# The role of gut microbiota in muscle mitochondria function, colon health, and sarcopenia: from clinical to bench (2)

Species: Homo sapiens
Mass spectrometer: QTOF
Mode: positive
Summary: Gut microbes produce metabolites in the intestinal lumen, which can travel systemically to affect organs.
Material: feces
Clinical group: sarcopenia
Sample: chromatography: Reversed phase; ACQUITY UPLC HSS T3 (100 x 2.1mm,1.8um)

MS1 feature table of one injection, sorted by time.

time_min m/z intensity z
1.55 69.070 4.5e2 -
1.55 242.109 3.1e2 -
1.56 183.064 7.2e2 -
1.56 97.065 6.9e2 -
1.56 143.070 6.6e2 -
1.56 125.060 5.5e2 -
1.56 146.060 5.0e2 -
1.56 231.135 4.9e2 -
1.56 251.101 4.0e2 -
1.56 279.170 3.7e2 -
1.56 247.129 3.3e2 -
1.56 161.081 2.9e2 -
1.56 262.023 2.9e2 -
1.57 232.058 4.1e2 -
1.57 309.144 3.6e2 -
1.57 251.139 3.6e2 -
1.57 316.186 3.1e2 -
1.57 189.123 2.4e2 -
1.58 268.130 1.1e3 -
1.58 158.082 6.6e2 -
1.58 184.061 5.3e2 -
1.58 166.050 3.1e2 -
1.58 245.161 1.5e3 -
1.58 82.998 1.2e3 -
1.58 265.117 1.1e3 -
1.58 192.065 7.5e2 -
1.58 183.113 6.0e2 -
1.58 142.123 3.5e2 -
1.59 156.102 5.3e2 -
1.59 181.072 5.2e2 -
1.59 56.966 4.4e2 -
1.59 124.039 3.7e2 -
1.59 188.128 3.5e2 -
1.59 127.956 3.4e2 -
1.59 177.993 2.4e2 -
1.60 322.176 6.1e2 -
1.60 308.133 4.5e2 -
1.60 151.124 3.6e2 -
1.61 267.134 1.1e3 -
1.61 151.123 4.5e2 -
1.61 325.138 4.0e2 -
1.61 290.138 3.9e2 -
1.61 269.149 3.6e2 -
1.61 200.091 3.5e2 -
1.61 240.123 3.4e2 -
1.61 347.133 3.2e2 -
1.61 70.943 3.1e2 -
1.62 113.963 8.5e2 -
1.62 180.102 6.9e2 -
1.62 235.111 6.3e2 -
1.62 299.111 5.9e2 -
1.62 96.961 3.7e2 -
1.62 300.197 2.6e2 -
1.63 257.150 9.4e2 -
1.63 112.953 6.1e2 -
1.63 215.102 4.5e2 -
1.63 329.083 3.9e2 -
1.63 190.988 3.3e2 -
1.63 202.144 3.2e2 -
1.63 223.107 3.2e2 -
1.63 313.089 8.6e2 -
1.63 288.192 3.1e2 -
1.64 359.217 9.6e2 -
1.64 300.105 8.6e2 -
1.64 142.976 7.6e2 -
1.64 217.191 5.9e2 -
1.64 283.128 3.4e2 -
1.65 181.097 1.0e3 -
1.65 221.090 9.9e2 -
1.65 128.070 8.3e2 -
1.65 214.118 7.9e2 -
1.65 175.028 7.8e2 -
1.65 273.180 6.5e2 -
1.65 163.086 6.4e2 -
1.65 212.092 5.4e2 -
1.65 357.116 5.3e2 -
1.65 273.144 4.7e2 -
1.65 315.105 4.1e2 -
1.65 109.076 3.9e2 -
1.65 208.097 3.6e2 -
1.65 316.186 3.3e2 -
1.65 419.096 3.2e2 -
1.65 108.962 2.6e2 -
1.66 187.064 1.2e3 -
1.66 70.958 7.7e2 -
1.66 403.119 7.1e2 -
1.66 398.165 5.9e2 -
1.66 132.958 5.3e2 -
1.66 361.109 5.2e2 -
1.66 158.937 5.1e2 -
1.66 159.994 3.5e2 -
1.66 311.161 3.4e2 -
1.66 128.952 3.0e2 -
1.66 297.152 2.6e2 -
1.67 242.102 7.9e2 -
1.67 473.125 5.0e2 -
1.67 304.223 3.5e2 -
1.67 521.147 3.4e2 -
1.67 253.154 3.2e2 -
1.67 273.097 2.9e2 -
